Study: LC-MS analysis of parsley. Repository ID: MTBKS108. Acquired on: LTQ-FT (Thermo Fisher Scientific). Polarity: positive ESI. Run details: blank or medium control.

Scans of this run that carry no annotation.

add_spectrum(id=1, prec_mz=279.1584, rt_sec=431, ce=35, MZ=np.array([204.9680,148.9590,260.9663,238.0343,237.2181,166.9793,201.0728,234.8839,264.0911]), y=np.array([100,26,23,14,10,8,5,3,3]))

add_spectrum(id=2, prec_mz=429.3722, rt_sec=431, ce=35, MZ=np.array([411.4334,393.3377,341.1303,217.1030,410.4896,401.2680,387.9241,229.0849,214.8050,271.2114,388.8624,385.2175,273.0122,303.2591,299.2895,149.1487,313.2082,247.0908,414.7008,398.0896,371.2720,207.2323,135.0475,173.0931,162.8757,367.4411,405.3840,364.7417]), y=np.array([100,33,23,13,13,12,11,10,9,8,8,7,7,7,6,6,6,6,6,6,5,5,5,5,4,4,4,4]))

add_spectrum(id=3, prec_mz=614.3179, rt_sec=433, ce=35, MZ=np.array([595.8633,596.8906,567.9879,268.9670,509.1957,571.4822,577.6517,583.4540,355.2608,568.9997,287.1583,372.0244,572.9069,472.7980,399.2440,555.5946,499.8358,561.0508,578.5034,352.1682,388.1663,483.8970,463.4375,598.6559,569.6076,439.1227,228.2158,314.2575]), y=np.array([100,61,30,28,20,20,19,19,18,14,13,13,13,12,12,11,10,10,8,8,6,5,5,4,4,4,4,3]))

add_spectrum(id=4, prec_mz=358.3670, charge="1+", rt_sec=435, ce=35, MZ=np.array([340.3893,341.3896,106.0072]), y=np.array([100,11,3]))

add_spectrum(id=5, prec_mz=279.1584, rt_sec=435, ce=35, MZ=np.array([204.8905,149.0463,260.9569,237.9939,167.0915,237.1791,243.2979,251.0263,264.1343]), y=np.array([100,32,21,14,6,5,5,5,3]))

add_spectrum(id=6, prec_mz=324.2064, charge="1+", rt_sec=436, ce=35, MZ=np.array([269.1727,268.1606,307.2194,212.0971]), y=np.array([100,87,4,3]))

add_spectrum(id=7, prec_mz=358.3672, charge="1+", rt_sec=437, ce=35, MZ=np.array([340.3649,106.0554]), y=np.array([100,3]))

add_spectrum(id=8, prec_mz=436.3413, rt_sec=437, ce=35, MZ=np.array([391.1947,418.0533,394.8679,396.0201,412.1281,381.0470,319.3130,419.3340,148.8537,420.8672,366.1771]), y=np.array([100,19,18,6,6,5,4,4,4,4,3]))

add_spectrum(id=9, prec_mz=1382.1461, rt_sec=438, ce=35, MZ=np.array([1218.6442]), y=np.array([100]))

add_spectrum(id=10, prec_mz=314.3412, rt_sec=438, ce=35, MZ=np.array([296.3479,273.0870]), y=np.array([100,6]))

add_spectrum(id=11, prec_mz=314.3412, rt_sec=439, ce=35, MZ=np.array([273.0643,295.8432,268.3356,240.0689,297.2704,281.1745,276.0936,254.2362,168.8775,279.0702,154.0477,136.9738,256.3035,285.2782,269.1646,117.0468,274.0307,203.1887,270.7724,176.1476,179.8954,303.0482,258.1232,237.1209,177.2259,252.1752,202.0863,113.9053]), y=np.array([100,89,64,32,30,19,12,12,12,11,11,10,9,8,8,7,7,6,6,6,6,5,5,5,5,4,4,4]))

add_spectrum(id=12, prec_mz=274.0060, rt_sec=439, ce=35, MZ=np.array([232.9921,255.1773,256.0132,172.1938,231.2683,135.1599,201.1820,250.9186,198.9986,195.0935,158.0068,149.1947,246.1315,216.1738,213.0915,227.9105,189.1109,256.9052,218.1231,182.1388,203.2346,258.7378,237.3005,143.9866,190.1162,174.1874,230.2005,83.9430]), y=np.array([100,96,84,24,23,14,14,14,13,13,13,12,12,12,10,10,9,8,8,8,7,6,5,5,5,5,5,5]))

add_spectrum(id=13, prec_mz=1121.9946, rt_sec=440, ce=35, MZ=np.array([990.2413,890.1483,878.0933,991.3508,879.1783,554.1273,790.0977,778.2679,891.4404,775.0293,678.1489]), y=np.array([100,27,23,17,8,5,5,4,4,4,4]))

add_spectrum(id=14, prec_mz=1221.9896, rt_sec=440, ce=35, MZ=np.array([1090.1919,990.2434,878.1676,978.1489,1091.1409,991.1423,890.1821,979.2324,766.2162,879.0818,858.2271,758.2634,866.3851,1070.1158,970.2535,867.0339,461.2762,754.9421]), y=np.array([100,89,46,29,11,10,10,7,6,6,5,5,4,4,4,4,4,3]))

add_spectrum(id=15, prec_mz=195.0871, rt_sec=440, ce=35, MZ=np.array([137.9966,176.8822,151.0476,133.0725,124.0724,163.0549,167.0798,88.9973,152.0278,149.0460]), y=np.array([100,66,7,6,6,5,4,3,3,3]))

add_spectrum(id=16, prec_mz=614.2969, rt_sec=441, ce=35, MZ=np.array([568.0636,309.2389,577.9940,596.3323,397.4217,573.1069,521.4487,308.2917,305.2419,597.1903,572.0646,307.1284,574.7595,313.0556,595.2939,598.9213,560.0600,509.3881,380.3200,266.2778,567.3345,370.9426,217.1196,281.1281,463.0793,356.2186,226.0850,568.7371]), y=np.array([100,60,48,45,42,41,40,34,31,29,29,28,27,27,20,19,17,17,16,15,14,14,14,12,12,11,10,9]))

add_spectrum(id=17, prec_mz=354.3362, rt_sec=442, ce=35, MZ=np.array([336.2242,336.9974,313.1111,267.1386,339.1783,308.1452,327.3699,331.2477,312.1127,281.7203,323.0765,341.9530,102.0629,324.8406,284.8303,242.1696,319.2565,153.1917,348.8647,344.9836,121.1077,265.2704,211.0122,195.1274,329.7251,273.0407,126.1083,255.0342]), y=np.array([100,66,65,63,48,39,29,25,24,21,20,19,18,18,14,14,12,11,11,9,8,8,7,7,7,7,7,7]))

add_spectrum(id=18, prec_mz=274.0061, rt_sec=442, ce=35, MZ=np.array([256.0983,232.8802,255.1297,119.0632,227.2514,199.2566,245.1200,246.1111,171.0427,264.8844,237.1803,250.9455,173.1450,231.1431,218.1061,256.9767,217.2707,175.2088,154.1656,242.2242,163.0845,127.1250,120.1226,214.1111,106.0526,150.9469,246.9140,149.0516]), y=np.array([100,86,85,21,21,20,20,17,15,15,13,13,13,11,11,10,9,9,9,8,8,7,7,7,6,6,6,6]))

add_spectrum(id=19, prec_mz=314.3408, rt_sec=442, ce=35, MZ=np.array([296.3168,272.9504]), y=np.array([100,3]))

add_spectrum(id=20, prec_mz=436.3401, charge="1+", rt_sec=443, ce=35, MZ=np.array([391.0683,417.8667,390.2608,394.9270,148.9734,426.9252,418.6956,357.6985]), y=np.array([100,16,14,7,5,4,4,3]))

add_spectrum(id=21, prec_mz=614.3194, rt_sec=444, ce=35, MZ=np.array([596.5173,599.1516,595.5034,578.5325,287.0912,551.9956,490.6511,590.4311,372.3422,468.6737,471.3657,509.0611,552.6096,573.5492,570.7398,349.1249,568.5012,545.6705,508.0811,198.9304,357.0491,358.2396,577.8643,542.3130,447.0067,327.2225,288.1028,543.6033]), y=np.array([100,83,80,41,38,38,33,31,26,25,25,25,21,21,20,19,19,18,15,14,13,13,10,9,9,9,8,8]))

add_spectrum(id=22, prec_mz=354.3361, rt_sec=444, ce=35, MZ=np.array([326.3940,313.0922]), y=np.array([100,4]))

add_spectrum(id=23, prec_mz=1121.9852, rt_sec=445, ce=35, MZ=np.array([990.1989,890.3228,878.1340,778.2037,991.0864,779.0159,746.1000,970.3352,666.2339,879.2816]), y=np.array([100,26,23,16,15,7,4,4,4,4]))

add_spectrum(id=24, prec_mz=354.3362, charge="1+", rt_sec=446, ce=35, MZ=np.array([267.1467,336.1848,312.1328,285.0732,312.9325,308.1952,337.1298,309.8786,310.9424,338.9620,318.6690,330.9288,298.9409,101.9573,309.1112,241.1422,324.8127,323.8311,322.0271,314.8702,317.0380,334.2119,158.8843,257.0609,297.8366,167.1122,345.3095,237.2953]), y=np.array([100,87,58,45,43,40,38,28,25,21,19,18,18,17,12,10,9,9,8,8,7,7,7,7,6,6,5,5]))

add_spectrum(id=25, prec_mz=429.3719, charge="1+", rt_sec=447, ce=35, MZ=np.array([411.2847,393.4593,341.0956,289.2864,235.1968,388.1140,247.1920,401.6602,203.1316,383.1566,213.1755,229.2090,163.2034,159.0617,149.1971,174.9057,221.2307,371.4378,217.1652,287.2697,242.9944,317.2271,345.1393,303.3401,273.0391,275.2815,315.1911,295.2529]), y=np.array([100,28,10,9,9,7,6,6,6,6,5,5,5,5,5,5,5,4,4,4,4,4,4,4,4,4,3,3]))

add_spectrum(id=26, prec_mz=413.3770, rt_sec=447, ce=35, MZ=np.array([394.9164,273.3296,255.2307,227.2236,329.3246,287.0137,372.1620,385.2404,159.1651,201.1013,315.3496,177.0194,339.1323,131.1231,187.1282,331.3546,271.2607,253.0740,215.1464,256.2136,219.1615,269.2049,403.7588,311.1055,120.9059,353.3122,275.0812,283.1954]), y=np.array([100,46,24,22,21,19,17,17,17,16,14,13,12,12,11,11,10,10,10,9,9,9,8,8,8,8,8,7]))

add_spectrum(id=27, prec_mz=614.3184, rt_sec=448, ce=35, MZ=np.array([597.5322,525.6155,463.4064,579.0363,572.8901,595.2699,421.7764,313.1920,543.4939,544.6058,449.6821,515.4767,571.7533,221.1862,539.3105,381.9562,552.3066,371.4073,595.9201,251.8031,374.4105,567.9279,599.6579,349.7631,488.7031,508.4382,479.2717,586.1870]), y=np.array([100,69,65,64,61,47,46,40,36,30,29,29,25,25,24,22,22,20,19,18,18,17,17,16,16,15,14,12]))

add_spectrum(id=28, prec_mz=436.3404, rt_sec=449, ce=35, MZ=np.array([391.2100,417.8988,390.4002,394.4865,419.3318,278.9637,149.0702,392.9246,377.1083,311.1420,395.0916,300.0989,332.1517]), y=np.array([100,36,23,10,10,9,7,4,4,4,4,3,3]))

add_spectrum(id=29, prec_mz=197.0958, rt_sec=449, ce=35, MZ=np.array([104.9393,118.9424,178.9444]), y=np.array([100,37,6]))

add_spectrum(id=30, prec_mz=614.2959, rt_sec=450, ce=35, MZ=np.array([596.0646,592.8750,570.3134,402.2500,404.0965,555.0780,521.2132,594.2740,573.0938,596.8117,462.5043,569.3618,559.4797,550.0840,313.3573,568.0223,464.2498,374.1075,588.6444,597.6729,358.9425,577.7884,529.4744,224.9627,509.0361,337.2719,410.2752,262.8713]), y=np.array([100,99,82,77,56,52,51,51,48,45,37,30,28,26,25,24,20,19,18,18,18,15,14,14,14,12,12,7]))

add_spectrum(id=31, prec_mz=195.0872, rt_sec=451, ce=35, MZ=np.array([137.9956,176.9218,124.0248,151.0038,163.0757,166.9622,88.9950,165.1816,109.8691,133.1098]), y=np.array([100,70,6,6,4,4,4,4,3,3]))

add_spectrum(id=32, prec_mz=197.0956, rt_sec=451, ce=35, MZ=np.array([104.9565,118.9758,179.0210]), y=np.array([100,33,4]))

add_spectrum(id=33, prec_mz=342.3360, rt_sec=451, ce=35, MZ=np.array([324.3504,300.9716,296.2779,325.0844]), y=np.array([100,7,7,4]))

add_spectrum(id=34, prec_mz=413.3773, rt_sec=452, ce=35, MZ=np.array([395.3455,241.2574,371.7353,227.1557,297.3114,159.0466,385.3608,367.1700,372.7906,283.2137,215.2091,177.0714,163.1522,273.0132,271.2498,229.2414,187.2038]), y=np.array([100,6,6,6,6,5,5,4,4,4,4,4,4,4,4,3,3]))

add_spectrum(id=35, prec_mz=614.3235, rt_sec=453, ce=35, MZ=np.array([596.3757,597.5407,595.7029,598.8981,418.4759,586.6290,593.7624,513.0432,265.1062,559.0434,518.4543,579.0079,577.9525,572.8785,335.1093,489.1473,427.4013,573.5772,459.2344,282.1180,510.2753,509.1385,313.1709,403.4053,565.9970]), y=np.array([100,87,77,49,47,41,37,37,32,32,28,27,26,25,22,18,13,12,12,11,10,10,8,7,6]))

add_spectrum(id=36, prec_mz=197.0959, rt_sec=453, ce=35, MZ=np.array([104.9571,118.9953,179.0824]), y=np.array([100,34,5]))

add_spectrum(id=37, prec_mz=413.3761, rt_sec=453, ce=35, MZ=np.array([395.4163,301.2885,385.1245,201.1242,259.0811,273.2740,159.2012,283.3381,367.0235,255.1835,241.1972]), y=np.array([100,7,6,5,5,4,4,4,3,3,3]))

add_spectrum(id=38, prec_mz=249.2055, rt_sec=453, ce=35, MZ=np.array([173.0225,231.0243,114.9325,208.1068,116.9629,220.9965,175.0430,205.0925,203.0706,193.0839,208.9139,218.8808,189.0548]), y=np.array([100,44,24,13,10,8,8,7,7,7,4,4,3]))

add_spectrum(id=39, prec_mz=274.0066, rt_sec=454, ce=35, MZ=np.array([256.1884,255.2690,233.0737,227.1517,228.1272,175.1740,245.1281,199.1965,246.9845,231.1985,149.1143,217.2249,202.9923,231.9607,250.8818,172.0735,204.2062,256.9258,191.2166,215.1443,213.0585,217.9723,117.1059,230.0867,81.0439,135.0630,157.0718,243.2219]), y=np.array([100,68,52,14,14,14,13,13,11,10,10,9,9,9,8,8,8,7,7,7,6,6,5,5,5,5,5,4]))

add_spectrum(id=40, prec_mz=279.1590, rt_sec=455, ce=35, MZ=np.array([205.0338,148.9747,237.7902,261.2019,166.8426,233.1625,235.2530,243.2271,252.0355,251.1359,236.2797]), y=np.array([100,35,21,12,7,4,4,3,3,3,3]))

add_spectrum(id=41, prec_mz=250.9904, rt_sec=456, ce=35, MZ=np.array([232.9086,208.9760,209.9377,174.9409,226.8910,223.1277,235.0363,137.1827,227.7386,234.1614,135.9826,116.9252,207.1200,191.0851,235.9117,181.1707,215.2097]), y=np.array([100,37,36,16,14,12,8,7,6,6,5,5,4,4,4,3,3]))

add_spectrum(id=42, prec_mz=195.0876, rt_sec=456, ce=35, MZ=np.array([137.9886,176.9429,151.0749,124.0032,110.0665,133.0008,163.1348,88.9653]), y=np.array([100,77,7,7,5,4,4,4]))

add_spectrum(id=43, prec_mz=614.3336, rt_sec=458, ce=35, MZ=np.array([596.6098,595.8697,597.4391,354.3201,199.2373,553.8592,572.2172,587.7717,600.0668,585.3513,559.9097,528.0487,550.1102,217.0926,568.0803,439.3062,589.2754,510.4938,498.4466,525.6136,537.7558,558.4067,212.9991,591.0742,287.6995,508.2604,563.8004,569.7742]), y=np.array([100,65,34,19,19,18,18,15,13,13,12,12,11,11,10,10,9,9,9,9,8,8,7,7,7,7,4,3]))

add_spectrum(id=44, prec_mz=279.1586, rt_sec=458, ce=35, MZ=np.array([204.8140,149.0340,237.7571,261.0974,167.0600]), y=np.array([100,23,21,16,8]))

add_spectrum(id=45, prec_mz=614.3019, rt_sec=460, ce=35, MZ=np.array([567.5692,595.6125,590.2342,597.2047,605.0511,283.2934,501.0685,578.0072,591.6833,541.0105,264.9133,418.8757,585.2869,588.7773,544.0684,323.9511,267.1000,596.4424,526.2233,542.9088,531.8549,568.9652,510.2032,586.3798,480.4983,429.3524,245.1595]), y=np.array([100,94,40,36,35,32,31,29,28,23,20,20,20,20,19,18,16,15,13,12,12,11,9,8,7,6,6]))

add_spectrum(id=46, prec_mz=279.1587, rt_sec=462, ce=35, MZ=np.array([205.0278,149.0472,261.0060,238.1356,167.0577,251.2528,264.2109]), y=np.array([100,32,26,13,8,6,4]))

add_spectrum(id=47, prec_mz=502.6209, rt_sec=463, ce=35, MZ=np.array([484.0399,485.2127,466.4301,425.2660,414.3019,487.7013,474.3415,397.1211,430.7442,471.8459,307.3382,384.0857,337.2654,264.9428,456.9038,460.8246,467.0440,172.1091,439.1277,456.2037,365.1465,347.7403,248.0644]), y=np.array([100,57,30,24,17,16,15,14,13,11,11,10,10,9,8,8,6,6,6,5,4,4,3]))

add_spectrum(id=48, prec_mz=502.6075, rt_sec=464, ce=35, MZ=np.array([461.0487,484.3409,487.0524,485.3560,420.9641,415.2093,371.9932,404.8680,303.1739,466.2542,479.1064,479.8364,475.1292,457.4383,388.3853,279.9316,316.3290,282.3279,233.2927,382.2702,371.2307,441.2602,347.6916,474.3681,473.5708]), y=np.array([100,64,46,45,31,30,28,24,23,21,19,18,15,13,12,11,11,9,9,9,8,8,5,5,4]))

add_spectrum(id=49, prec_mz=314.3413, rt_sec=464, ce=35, MZ=np.array([296.3306,286.3334,272.9031,268.1838]), y=np.array([100,69,6,4]))

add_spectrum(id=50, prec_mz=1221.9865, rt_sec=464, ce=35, MZ=np.array([1090.1776,990.1157,778.2548,978.2196,878.0990,890.1627,991.0535,1091.1941,879.2882,866.3610,758.1907]), y=np.array([100,72,23,22,21,14,8,7,3,3,3]))

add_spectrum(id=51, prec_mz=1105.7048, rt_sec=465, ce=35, MZ=np.array([1096.3010,1062.3604,1087.9153,1077.9208,794.2957,1009.3818]), y=np.array([100,90,75,50,31,16]))
